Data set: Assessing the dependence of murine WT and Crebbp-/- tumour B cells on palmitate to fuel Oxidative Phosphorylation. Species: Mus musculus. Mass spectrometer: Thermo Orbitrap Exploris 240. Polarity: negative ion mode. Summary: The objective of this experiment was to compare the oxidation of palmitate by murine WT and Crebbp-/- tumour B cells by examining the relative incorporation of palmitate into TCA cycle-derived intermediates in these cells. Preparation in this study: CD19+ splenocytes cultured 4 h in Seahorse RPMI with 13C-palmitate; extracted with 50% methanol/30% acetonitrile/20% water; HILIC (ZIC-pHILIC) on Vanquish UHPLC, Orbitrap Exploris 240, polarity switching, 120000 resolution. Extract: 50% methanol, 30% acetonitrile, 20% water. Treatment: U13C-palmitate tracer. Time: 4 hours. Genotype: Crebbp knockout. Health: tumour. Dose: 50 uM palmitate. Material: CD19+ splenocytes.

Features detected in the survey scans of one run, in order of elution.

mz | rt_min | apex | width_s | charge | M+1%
185.046 | 1.58 | 2.0e5 | 17 | - | -
157.087 | 1.58 | 1.7e5 | 5 | - | -
187.097 | 1.58 | 1.6e5 | 5 | - | -
143.071 | 1.58 | 1.6e5 | 14 | - | -
170.082 | 1.58 | 1.5e5 | 5 | - | -
181.062 | 1.58 | 1.4e5 | 8 | - | -
140.096 | 1.58 | 1.1e5 | 6 | - | -
312.145 | 1.58 | 1.1e5 | 10 | - | -
329.124 | 1.58 | 9.6e4 | 14 | - | -
182.046 | 1.58 | 8.8e4 | 14 | - | -
183.048 | 1.58 | 8.7e4 | 6 | - | -
196.061 | 1.58 | 7.7e4 | 7 | - | -
245.103 | 1.58 | 7.7e4 | 6 | - | -
299.114 | 1.58 | 5.9e4 | 7 | - | -
210.114 | 1.58 | 4.9e4 | 6 | - | -
367.172 | 1.60 | 6.6e5 | 4 | 1 | 22
185.087 | 1.60 | 6.5e5 | 6 | 1 | 9
183.077 | 1.60 | 6.0e5 | 5 | - | -
183.078 | 1.60 | 5.9e5 | 4 | - | -
140.072 | 1.60 | 3.7e5 | 18 | - | -
185.089 | 1.60 | 3.7e5 | 5 | 1 | 16
311.114 | 1.60 | 3.4e5 | 6 | 1 | 24
201.077 | 1.60 | 2.7e5 | 13 | - | -
156.067 | 1.60 | 1.6e5 | 6 | - | -
282.098 | 1.60 | 1.5e5 | 6 | - | -
79.957 | 1.60 | 1.3e5 | 34 | - | -
513.360 | 1.60 | 1.2e5 | 5 | - | -
240.124 | 1.60 | 1.2e5 | 4 | - | -
271.119 | 1.60 | 1.1e5 | 5 | - | -
203.056 | 1.60 | 9.3e4 | 4 | - | -
257.103 | 1.60 | 9.1e4 | 5 | - | -
183.067 | 1.60 | 9.1e4 | 7 | - | -
164.035 | 1.60 | 8.8e4 | 22 | - | -
389.154 | 1.60 | 8.4e4 | 6 | - | -
198.077 | 1.60 | 7.3e4 | 11 | - | -
217.072 | 1.60 | 7.2e4 | 11 | - | -
235.170 | 1.60 | 4.6e4 | 7 | - | -
394.170 | 1.61 | 4.8e5 | 8 | 1 | 14
184.062 | 1.61 | 4.3e5 | 20 | - | -
116.929 | 1.61 | 3.5e5 | 6 | - | -
244.119 | 1.61 | 3.1e5 | 9 | - | -
187.061 | 1.61 | 2.9e5 | 15 | - | -
243.087 | 1.61 | 2.7e5 | 16 | - | -
215.056 | 1.61 | 2.6e5 | 17 | - | -
229.072 | 1.61 | 1.9e5 | 15 | - | -
205.064 | 1.61 | 1.8e5 | 9 | - | -
189.077 | 1.61 | 1.1e5 | 13 | - | -
179.035 | 1.61 | 9.7e4 | 17 | - | -
240.088 | 1.61 | 9.3e4 | 12 | - | -
175.061 | 1.61 | 8.9e4 | 11 | - | -
372.126 | 1.61 | 8.6e4 | 17 | - | -
169.051 | 1.61 | 8.3e4 | 20 | - | -
183.092 | 1.61 | 8.2e4 | 8 | - | -
188.093 | 1.61 | 8.0e4 | 14 | - | -
173.082 | 1.61 | 7.9e4 | 21 | - | -
605.258 | 1.61 | 7.6e4 | 7 | - | -
174.077 | 1.61 | 7.1e4 | 16 | - | -
170.046 | 1.61 | 7.1e4 | 15 | - | -
277.108 | 1.61 | 6.3e4 | 5 | - | -
383.182 | 1.61 | 6.2e4 | 6 | - | -
172.062 | 1.61 | 5.5e4 | 11 | - | -
117.056 | 1.61 | 5.5e4 | 10 | - | -
353.188 | 1.61 | 5.2e4 | 7 | - | -
298.047 | 1.61 | 4.8e4 | 19 | - | -
218.103 | 1.63 | 6.6e5 | 6 | - | -
157.051 | 1.63 | 3.1e5 | 24 | - | -
136.991 | 1.63 | 1.6e5 | 30 | - | -
90.971 | 1.63 | 1.4e5 | 18 | - | -
242.103 | 1.63 | 1.1e5 | 12 | - | -
82.961 | 1.63 | 1.0e5 | 24 | - | -
183.073 | 1.63 | 8.5e4 | 7 | - | -
135.045 | 1.63 | 6.5e4 | 26 | - | -
168.067 | 1.63 | 6.1e4 | 14 | - | -
83.014 | 1.63 | 6.0e4 | 61 | - | -
202.072 | 1.63 | 4.9e4 | 15 | - | -
141.056 | 1.63 | 4.9e4 | 6 | - | -
139.007 | 1.64 | 4.9e5 | 34 | - | -
74.025 | 1.64 | 1.8e5 | 41 | - | -
255.226 | 1.66 | 1.7e5 | 4 | - | -
207.066 | 1.66 | 1.6e5 | 11 | - | -
166.050 | 1.66 | 8.0e4 | 10 | - | -
116.035 | 1.66 | 6.2e4 | 23 | - | -
201.041 | 1.66 | 4.8e4 | 16 | - | -
111.009 | 1.66 | 4.2e4 | 29 | - | -
255.244 | 1.66 | 3.9e4 | 5 | - | -
830.592 | 1.66 | 3.7e4 | 5 | - | -
105.038 | 1.67 | 1.5e5 | 39 | - | -
308.057 | 1.67 | 1.0e5 | 18 | - | -
127.051 | 1.67 | 7.4e4 | 13 | - | -
380.186 | 1.67 | 6.5e4 | 13 | - | -
159.030 | 1.67 | 5.4e4 | 29 | - | -
140.035 | 1.67 | 4.7e4 | 53 | - | -
91.040 | 1.69 | 1.7e5 | 56 | - | -
136.052 | 1.69 | 4.4e4 | 13 | - | -
270.102 | 1.69 | 3.6e4 | 30 | - | -
147.030 | 1.71 | 1.1e5 | 21 | - | -
119.035 | 1.71 | 9.4e4 | 30 | - | -
98.967 | 1.71 | 7.6e4 | 21 | - | -
191.035 | 1.71 | 7.5e4 | 20 | - | -
266.038 | 1.71 | 4.3e4 | 19 | - | -
106.041 | 1.72 | 1.2e5 | 7 | - | -
137.036 | 1.72 | 5.0e4 | 40 | - | -
83.025 | 1.72 | 4.5e4 | 24 | - | -
160.062 | 1.72 | 4.2e4 | 22 | - | -
357.094 | 1.72 | 3.6e4 | 9 | - | -
133.051 | 1.74 | 1.2e5 | 22 | - | -
93.001 | 1.74 | 8.9e4 | 34 | - | -
239.067 | 1.74 | 3.6e4 | 18 | - | -
118.051 | 1.75 | 1.1e5 | 18 | - | -
268.071 | 1.75 | 5.8e4 | 19 | - | -
377.142 | 1.77 | 8.0e5 | 40 | 1 | 15
355.098 | 1.77 | 3.2e5 | 35 | - | -
102.056 | 1.77 | 1.9e5 | 33 | - | -
632.256 | 1.77 | 1.7e5 | 30 | 1 | 26
100.986 | 1.77 | 1.1e5 | 67 | - | -
102.020 | 1.77 | 4.9e4 | 57 | - | -
170.997 | 1.78 | 7.8e5 | 29 | 1 | 4
166.050 | 1.78 | 9.6e4 | 18 | - | -
184.109 | 1.78 | 9.0e4 | 18 | - | -
74.991 | 1.78 | 7.7e4 | 47 | - | -
240.022 | 1.78 | 5.0e4 | 21 | - | -
305.994 | 1.78 | 4.3e4 | 15 | - | -
199.038 | 1.78 | 3.9e4 | 6 | - | -
206.047 | 1.80 | 5.1e5 | 32 | - | -
165.058 | 1.80 | 1.1e5 | 5 | - | -
421.168 | 1.81 | 2.0e5 | 41 | - | -
250.037 | 1.81 | 1.6e5 | 45 | - | -
166.051 | 1.81 | 7.3e4 | 16 | - | -
399.124 | 1.81 | 6.5e4 | 30 | - | -
87.027 | 1.81 | 4.0e4 | 6 | - | -
96.977 | 1.83 | 4.9e4 | 24 | - | -
272.019 | 1.84 | 9.4e4 | 36 | - | -
839.563 | 1.84 | 4.4e4 | 47 | - | -
155.071 | 1.84 | 4.3e4 | 37 | - | -
134.047 | 1.84 | 4.3e4 | 41 | - | -
121.041 | 1.84 | 3.6e4 | 8 | - | -
395.090 | 1.86 | 5.2e4 | 36 | - | -
103.040 | 1.86 | 4.5e4 | 44 | - | -
887.557 | 1.87 | 5.9e4 | 34 | - | -
92.022 | 1.87 | 4.9e4 | 24 | - | -
194.906 | 1.89 | 7.8e4 | 7 | - | -
884.537 | 1.89 | 6.0e4 | 25 | - | -
654.238 | 1.89 | 4.8e4 | 32 | - | -
163.015 | 1.89 | 3.7e4 | 9 | - | -
556.326 | 1.90 | 2.9e5 | 6 | - | -
584.357 | 1.90 | 1.6e5 | 6 | 1 | 29
165.058 | 1.90 | 1.3e5 | 10 | - | -
255.242 | 1.90 | 5.9e4 | 10 | - | -
102.038 | 1.90 | 5.4e4 | 56 | - | -
773.532 | 1.90 | 3.7e4 | 13 | - | -
448.364 | 1.92 | 6.0e4 | 18 | - | -
87.020 | 1.92 | 5.0e4 | 25 | - | -
168.082 | 1.92 | 4.4e4 | 43 | - | -
857.518 | 1.94 | 6.8e4 | 34 | 1 | 57
812.543 | 1.94 | 4.4e4 | 12 | - | -
90.042 | 1.94 | 3.6e4 | 40 | - | -
166.057 | 1.95 | 1.6e5 | 8 | - | -
149.001 | 1.95 | 4.1e4 | 21 | - | -
103.999 | 1.97 | 3.1e5 | 23 | - | -
505.151 | 1.97 | 5.8e4 | 41 | - | -
834.529 | 1.98 | 2.8e5 | 40 | 1 | 53
121.041 | 1.98 | 5.3e4 | 34 | - | -
125.036 | 1.98 | 3.8e4 | 33 | - | -
810.529 | 2.00 | 1.0e5 | 50 | 1 | 62
239.023 | 2.00 | 5.4e4 | 30 | - | -
357.048 | 2.00 | 5.0e4 | 30 | - | -
269.016 | 2.00 | 4.0e4 | 15 | - | -
200.119 | 2.01 | 4.7e5 | 7 | - | -
172.958 | 2.01 | 1.2e5 | 19 | - | -
220.062 | 2.01 | 9.7e4 | 30 | - | -
122.968 | 2.01 | 4.4e4 | 37 | - | -
808.512 | 2.01 | 4.0e4 | 20 | - | -
295.228 | 2.01 | 3.7e4 | 11 | - | -
182.964 | 2.03 | 4.6e5 | 9 | - | -
527.133 | 2.03 | 5.1e4 | 30 | - | -
91.030 | 2.03 | 4.6e4 | 14 | - | -
485.069 | 2.03 | 3.7e4 | 37 | - | -
806.497 | 2.04 | 4.7e4 | 34 | - | -
837.547 | 2.04 | 4.4e4 | 28 | - | -
218.103 | 2.04 | 3.9e4 | 6 | - | -
98.025 | 2.06 | 6.9e5 | 3 | - | -
200.119 | 2.06 | 5.3e5 | 4 | - | -
290.029 | 2.06 | 8.3e4 | 40 | - | -
80.917 | 2.06 | 3.7e4 | 6 | - | -
98.949 | 2.07 | 5.0e5 | 3 | - | -
165.058 | 2.07 | 1.3e5 | 8 | - | -
312.011 | 2.07 | 7.0e4 | 38 | - | -
166.061 | 2.07 | 4.5e4 | 11 | - | -
443.150 | 2.07 | 3.9e4 | 13 | - | -
861.549 | 2.07 | 3.9e4 | 21 | - | -
633.259 | 2.09 | 4.2e4 | 13 | - | -
173.082 | 2.09 | 3.9e4 | 14 | - | -
301.072 | 2.09 | 3.7e4 | 17 | - | -
154.041 | 2.11 | 3.9e5 | 6 | - | -
108.996 | 2.11 | 2.2e5 | 36 | - | -
760.513 | 2.12 | 1.0e5 | 42 | - | -
100.946 | 2.14 | 4.7e5 | 6 | - | -
786.529 | 2.14 | 1.9e5 | 45 | 1 | 61
836.543 | 2.14 | 8.5e4 | 33 | - | -
141.021 | 2.14 | 4.6e4 | 14 | - | -
129.019 | 2.15 | 4.8e5 | 15 | - | -
758.498 | 2.15 | 4.0e4 | 33 | - | -
115.030 | 2.17 | 2.1e5 | 18 | - | -
165.058 | 2.17 | 1.4e5 | 7 | - | -
76.988 | 2.17 | 7.9e4 | 37 | - | -
73.030 | 2.18 | 5.3e5 | 7 | - | -
106.041 | 2.18 | 1.2e5 | 6 | - | -
166.051 | 2.18 | 6.7e4 | 11 | - | -
761.517 | 2.18 | 4.2e4 | 30 | - | -
160.015 | 2.20 | 3.8e4 | 27 | - | -
103.999 | 2.21 | 4.3e5 | 81 | - | -
75.018 | 2.21 | 9.3e4 | 19 | - | -
75.013 | 2.21 | 5.8e4 | 19 | - | -
98.025 | 2.23 | 6.8e5 | 12 | 1 | 7
79.957 | 2.23 | 8.0e4 | 11 | - | -
211.134 | 2.23 | 3.7e4 | 6 | - | -
73.030 | 2.24 | 4.8e5 | 4 | - | -
115.030 | 2.24 | 2.6e5 | 4 | - | -
75.017 | 2.24 | 6.7e4 | 9 | - | -
166.041 | 2.24 | 5.2e4 | 44 | - | -
283.260 | 2.24 | 3.7e4 | 10 | - | -
258.921 | 2.27 | 5.1e4 | 34 | - | -
470.009 | 2.27 | 4.6e4 | 28 | - | -
220.936 | 2.27 | 3.9e4 | 30 | - | -
129.019 | 2.29 | 5.6e5 | 5 | - | -
75.000 | 2.29 | 9.5e4 | 10 | - | -
185.112 | 2.29 | 5.5e4 | 54 | - | -
244.985 | 2.31 | 4.8e4 | 21 | - | -
98.025 | 2.32 | 6.2e5 | 5 | - | -
267.233 | 2.32 | 5.4e4 | 23 | - | -
226.930 | 2.32 | 3.8e4 | 12 | - | -
213.186 | 2.34 | 2.3e5 | 30 | - | -
295.228 | 2.34 | 4.2e4 | 20 | - | -
789.548 | 2.34 | 4.1e4 | 31 | - | -
73.030 | 2.35 | 5.7e5 | 9 | - | -
207.012 | 2.35 | 7.6e4 | 7 | - | -
283.228 | 2.35 | 5.5e4 | 32 | - | -
309.280 | 2.35 | 4.9e4 | 17 | - | -
159.007 | 2.35 | 4.0e4 | 10 | - | -
225.025 | 2.35 | 3.7e4 | 29 | - | -
74.025 | 2.37 | 1.5e5 | 14 | - | -
242.221 | 2.37 | 1.1e5 | 27 | - | -
235.170 | 2.37 | 5.4e4 | 30 | - | -
82.043 | 2.37 | 4.0e4 | 6 | - | -
185.155 | 2.38 | 3.1e5 | 23 | - | -
165.058 | 2.38 | 1.5e5 | 22 | - | -
222.041 | 2.38 | 6.9e4 | 29 | - | -
299.259 | 2.38 | 5.9e4 | 27 | - | -
220.179 | 2.38 | 5.5e4 | 59 | - | -
276.932 | 2.38 | 5.4e4 | 33 | - | -
224.028 | 2.38 | 5.2e4 | 54 | - | -
221.046 | 2.38 | 3.6e4 | 12 | - | -
281.249 | 2.40 | 6.9e5 | 30 | 1 | 24
75.010 | 2.40 | 1.9e5 | 11 | - | -
75.011 | 2.40 | 1.3e5 | 25 | - | -
169.123 | 2.40 | 1.2e5 | 30 | - | -
175.002 | 2.40 | 7.5e4 | 10 | - | -
163.015 | 2.40 | 5.9e4 | 26 | - | -
136.090 | 2.40 | 5.2e4 | 28 | - | -
95.070 | 2.40 | 4.7e4 | 11 | - | -
190.143 | 2.40 | 4.0e4 | 12 | - | -
175.124 | 2.41 | 9.9e4 | 26 | - | -
183.139 | 2.41 | 9.8e4 | 28 | - | -
241.181 | 2.41 | 8.4e4 | 30 | - | -
255.230 | 2.41 | 8.0e4 | 10 | - | -
155.044 | 2.41 | 7.3e4 | 26 | - | -
444.199 | 2.41 | 7.3e4 | 12 | - | -
160.077 | 2.41 | 5.0e4 | 20 | - | -
417.180 | 2.41 | 4.6e4 | 10 | - | -
147.030 | 2.41 | 4.0e4 | 12 | - | -
108.009 | 2.41 | 3.7e4 | 18 | - | -
241.217 | 2.43 | 5.8e5 | 29 | - | -
269.249 | 2.43 | 5.0e5 | 29 | 1 | 24
199.170 | 2.43 | 2.8e5 | 25 | - | -
185.118 | 2.43 | 2.5e5 | 21 | - | -
197.155 | 2.43 | 1.6e5 | 26 | - | -
225.186 | 2.43 | 1.2e5 | 24 | - | -
299.202 | 2.43 | 1.0e5 | 24 | - | -
301.217 | 2.43 | 9.5e4 | 23 | - | -
177.092 | 2.43 | 8.9e4 | 20 | - | -
239.202 | 2.43 | 6.5e4 | 24 | - | -
297.280 | 2.43 | 6.5e4 | 28 | - | -
211.170 | 2.43 | 6.1e4 | 22 | - | -
228.205 | 2.43 | 5.9e4 | 23 | - | -
225.044 | 2.43 | 4.6e4 | 30 | - | -
135.971 | 2.44 | 6.5e5 | 10 | - | -
171.139 | 2.44 | 2.4e5 | 28 | - | -
143.108 | 2.44 | 1.8e5 | 25 | - | -
199.134 | 2.44 | 1.7e5 | 26 | - | -
213.150 | 2.44 | 1.2e5 | 25 | - | -
283.192 | 2.44 | 6.0e4 | 49 | - | -
240.927 | 2.44 | 5.8e4 | 19 | - | -
279.233 | 2.44 | 5.6e4 | 33 | - | -
858.609 | 2.44 | 5.6e4 | 8 | - | -
82.043 | 2.44 | 5.5e4 | 13 | - | -
215.165 | 2.44 | 5.4e4 | 9 | - | -
410.042 | 2.44 | 5.2e4 | 35 | - | -
191.119 | 2.44 | 4.1e4 | 22 | - | -
257.176 | 2.44 | 4.1e4 | 9 | - | -
72.993 | 2.44 | 3.7e4 | 6 | - | -
281.151 | 2.44 | 3.6e4 | 30 | - | -
94.066 | 2.46 | 5.2e5 | 24 | - | -
140.025 | 2.46 | 3.8e5 | 281 | 1 | 11
129.092 | 2.46 | 3.2e5 | 16 | - | -
189.132 | 2.46 | 1.9e5 | 31 | - | -
141.092 | 2.46 | 1.8e5 | 24 | - | -
182.989 | 2.46 | 1.4e5 | 15 | - | -
227.165 | 2.46 | 8.9e4 | 35 | - | -
130.023 | 2.46 | 5.8e4 | 25 | - | -
199.007 | 2.46 | 5.1e4 | 10 | - | -
702.545 | 2.46 | 4.4e4 | 10 | - | -
116.034 | 2.46 | 4.1e4 | 24 | - | -
165.046 | 2.46 | 3.6e4 | 14 | - | -
269.176 | 2.46 | 3.6e4 | 7 | - | -
133.077 | 2.48 | 1.5e5 | 24 | - | -
137.024 | 2.48 | 9.3e4 | 8 | - | -
311.223 | 2.48 | 5.5e4 | 25 | - | -
200.174 | 2.48 | 4.3e4 | 18 | - | -
255.160 | 2.48 | 4.2e4 | 36 | - | -
189.140 | 2.49 | 2.0e5 | 24 | - | -
196.025 | 2.49 | 1.9e5 | 22 | - | -
330.171 | 2.49 | 8.8e4 | 23 | - | -
203.155 | 2.49 | 8.2e4 | 20 | - | -
243.160 | 2.49 | 6.1e4 | 17 | - | -
246.057 | 2.49 | 5.8e4 | 12 | - | -
172.106 | 2.49 | 5.2e4 | 16 | - | -
73.030 | 2.51 | 5.7e5 | 13 | - | -
115.030 | 2.51 | 5.1e5 | 22 | - | -
179.989 | 2.51 | 3.0e5 | 14 | - | -
239.093 | 2.51 | 1.4e5 | 20 | - | -
108.082 | 2.51 | 9.3e4 | 26 | - | -
255.197 | 2.51 | 6.5e4 | 30 | - | -
118.993 | 2.51 | 5.8e4 | 22 | - | -
772.529 | 2.51 | 5.4e4 | 23 | 1 | 56
147.093 | 2.51 | 5.2e4 | 21 | - | -
869.575 | 2.51 | 5.2e4 | 8 | - | -
739.511 | 2.51 | 5.1e4 | 25 | - | -
313.079 | 2.51 | 4.4e4 | 55 | - | -
392.032 | 2.51 | 4.2e4 | 29 | - | -
252.139 | 2.51 | 3.9e4 | 11 | - | -
344.978 | 2.51 | 3.8e4 | 37 | - | -
325.156 | 2.52 | 2.1e5 | 16 | 1 | 23
194.119 | 2.52 | 1.4e5 | 13 | - | -
293.176 | 2.52 | 1.3e5 | 20 | - | -
845.575 | 2.52 | 1.0e5 | 16 | - | -
235.121 | 2.52 | 1.0e5 | 18 | - | -
247.137 | 2.52 | 8.7e4 | 17 | - | -
221.155 | 2.52 | 7.7e4 | 12 | - | -
105.046 | 2.52 | 6.2e4 | 16 | - | -
788.524 | 2.52 | 6.0e4 | 13 | 1 | 66
80.012 | 2.52 | 6.0e4 | 30 | - | -
332.065 | 2.52 | 5.9e4 | 32 | - | -
169.060 | 2.52 | 5.9e4 | 42 | - | -
141.021 | 2.52 | 5.1e4 | 19 | - | -
365.088 | 2.52 | 4.3e4 | 9 | - | -
197.118 | 2.52 | 4.1e4 | 18 | - | -
765.528 | 2.52 | 4.1e4 | 8 | - | -
552.273 | 2.52 | 4.1e4 | 15 | - | -
887.558 | 2.52 | 3.9e4 | 18 | - | -
197.958 | 2.52 | 3.6e4 | 26 | - | -
98.025 | 2.54 | 6.7e5 | 41 | - | -
115.004 | 2.54 | 6.1e5 | 66 | - | -
795.668 | 2.54 | 1.5e5 | 9 | - | -
418.187 | 2.54 | 1.2e5 | 11 | - | -
275.093 | 2.54 | 1.2e5 | 18 | - | -
261.113 | 2.54 | 1.2e5 | 21 | - | -
210.077 | 2.54 | 1.1e5 | 10 | - | -
843.559 | 2.54 | 9.1e4 | 14 | - | -
791.543 | 2.54 | 8.5e4 | 9 | - | -
166.059 | 2.54 | 8.1e4 | 8 | - | -
361.260 | 2.54 | 6.1e4 | 15 | - | -
201.150 | 2.54 | 4.7e4 | 8 | - | -
172.142 | 2.54 | 3.6e4 | 11 | - | -
325.184 | 2.55 | 5.3e5 | 13 | 1 | 22
873.671 | 2.55 | 4.4e5 | 12 | 1 | 59
871.655 | 2.55 | 2.1e5 | 12 | - | -
79.957 | 2.55 | 1.5e5 | 11 | - | -
198.954 | 2.55 | 1.4e5 | 31 | - | -
779.615 | 2.55 | 1.2e5 | 10 | - | -
219.114 | 2.55 | 1.2e5 | 9 | - | -
152.072 | 2.55 | 1.1e5 | 12 | - | -
473.283 | 2.55 | 8.4e4 | 13 | - | -
358.130 | 2.55 | 5.4e4 | 16 | - | -
273.076 | 2.55 | 5.1e4 | 20 | - | -
286.010 | 2.55 | 4.9e4 | 56 | - | -
868.622 | 2.55 | 4.7e4 | 6 | - | -
849.606 | 2.55 | 4.5e4 | 6 | - | -
285.207 | 2.55 | 4.0e4 | 9 | - | -
277.108 | 2.55 | 3.8e4 | 7 | - | -
186.077 | 2.55 | 3.7e4 | 6 | - | -
239.140 | 2.57 | 6.5e5 | 24 | 1 | 13
386.182 | 2.57 | 5.5e5 | 8 | 1 | 18
171.103 | 2.57 | 5.1e5 | 17 | - | -
171.012 | 2.57 | 3.3e5 | 5 | - | -
154.087 | 2.57 | 2.9e5 | 7 | - | -
269.103 | 2.57 | 2.5e5 | 14 | 1 | 16
342.135 | 2.57 | 1.9e5 | 17 | - | -
461.160 | 2.57 | 1.2e5 | 17 | - | -
167.054 | 2.57 | 1.0e5 | 229 | - | -
210.114 | 2.57 | 9.9e4 | 19 | - | -
